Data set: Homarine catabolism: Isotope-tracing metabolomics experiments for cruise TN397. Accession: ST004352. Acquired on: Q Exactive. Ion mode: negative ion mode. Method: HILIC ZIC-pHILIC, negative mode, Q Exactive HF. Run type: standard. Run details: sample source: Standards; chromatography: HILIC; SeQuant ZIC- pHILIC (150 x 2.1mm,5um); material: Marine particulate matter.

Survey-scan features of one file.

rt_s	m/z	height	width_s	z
1112	187.073	4.2e4	10	-
1113	256.947	5.0e4	45	-
1114	219.088	4.4e4	17	-
1115	61.005	4.8e4	9	-
1116	141.066	6.6e4	21	-
1116	114.055	5.1e4	33	-
1117	68.024	5.5e4	7	-
1117	153.066	4.7e4	14	-
1117	126.019	4.6e4	45	-
1117	208.950	4.4e4	46	-
1117	112.003	4.4e4	12	-
1118	133.984	2.0e5	172	-
1118	99.055	4.9e4	97	-
1118	226.074	4.8e4	20	-
1118	263.912	4.3e4	7	-
1121	61.017	3.3e5	7	-
1121	61.004	7.1e4	20	-
1121	61.009	5.2e4	18	-
1122	86.024	4.6e5	9	-
1122	99.019	3.4e5	10	-
1122	107.037	8.9e4	6	-
1124	116.928	5.7e5	121	-
1124	213.073	5.1e4	15	-
1124	123.067	4.9e4	38	-
1127	132.983	5.0e5	4	-
1127	147.056	6.8e4	9	-
1127	230.105	5.8e4	22	-
1127	227.068	4.5e4	17	-
1127	241.084	4.1e4	9	-
1128	133.040	1.7e5	17	-
1128	207.088	5.8e4	29	-
1128	112.051	5.1e4	9	-
1128	127.014	4.7e4	31	-
1128	151.070	4.4e4	17	-
1130	93.000	5.1e4	47	-
1131	132.983	5.0e5	15	-
1132	61.998	1.1e5	18	-
1132	157.011	4.2e4	24	-
1133	86.024	5.0e5	9	-
1133	213.089	6.4e4	4	-
1133	92.013	5.9e4	19	-
1133	153.030	4.8e4	8	-
1133	178.073	4.3e4	43	-
1135	85.040	6.7e4	24	-
1135	145.097	5.7e4	16	-
1135	318.852	5.7e4	9	-
1135	260.861	5.5e4	8	-
1135	168.077	5.0e4	36	-
1135	99.019	3.4e5	12	-
1135	138.931	2.1e5	11	-
1136	158.925	4.8e5	10	-
1136	78.958	1.3e5	12	-
1136	153.041	4.9e4	13	-
1136	278.872	4.6e4	7	-
1136	167.927	4.1e4	7	-
1137	61.017	4.3e5	6	-
1139	126.019	4.2e4	19	-
1140	124.051	4.5e5	98	-
1140	141.066	6.0e4	7	-
1142	138.066	2.8e5	51	-
1142	98.035	1.5e5	22	-
1142	61.002	9.8e4	13	-
1142	144.020	4.7e4	7	-
1143	130.040	5.5e5	19	-
1143	204.089	8.7e4	20	-
1143	192.078	6.2e4	14	-
1143	149.083	5.8e4	30	-
1143	135.038	5.5e4	20	-
1143	124.059	4.7e4	10	-
1143	242.105	4.6e4	7	-
1143	215.094	4.4e4	7	-
1145	229.084	5.5e4	24	-
1145	99.925	4.6e4	52	-
1145	110.037	4.4e4	13	-
1145	160.070	4.3e4	6	-
1146	86.024	5.2e5	17	-
1146	61.017	3.8e5	6	-
1146	184.062	1.4e5	14	-
1146	210.078	1.2e5	14	-
1146	213.089	8.7e4	11	-
1146	176.065	7.2e4	20	-
1146	61.004	6.8e4	16	-
1146	220.084	6.6e4	9	-
1146	232.084	6.4e4	25	-
1146	187.073	5.4e4	9	-
1147	222.930	6.5e4	12	-
1148	132.983	5.4e5	9	-
1148	121.029	1.5e5	9	-
1148	61.027	8.5e4	26	-
1148	219.088	4.4e4	18	-
1148	174.042	4.1e4	16	-
1149	99.055	6.2e4	33	-
1153	91.039	4.2e4	20	-
1154	114.055	4.8e4	14	-
1155	121.051	5.8e5	20	-
1155	135.019	8.0e4	33	-
1155	170.047	7.0e4	29	-
1155	109.003	5.3e4	60	-
1155	189.041	4.5e4	9	-
1155	217.073	4.5e4	20	-
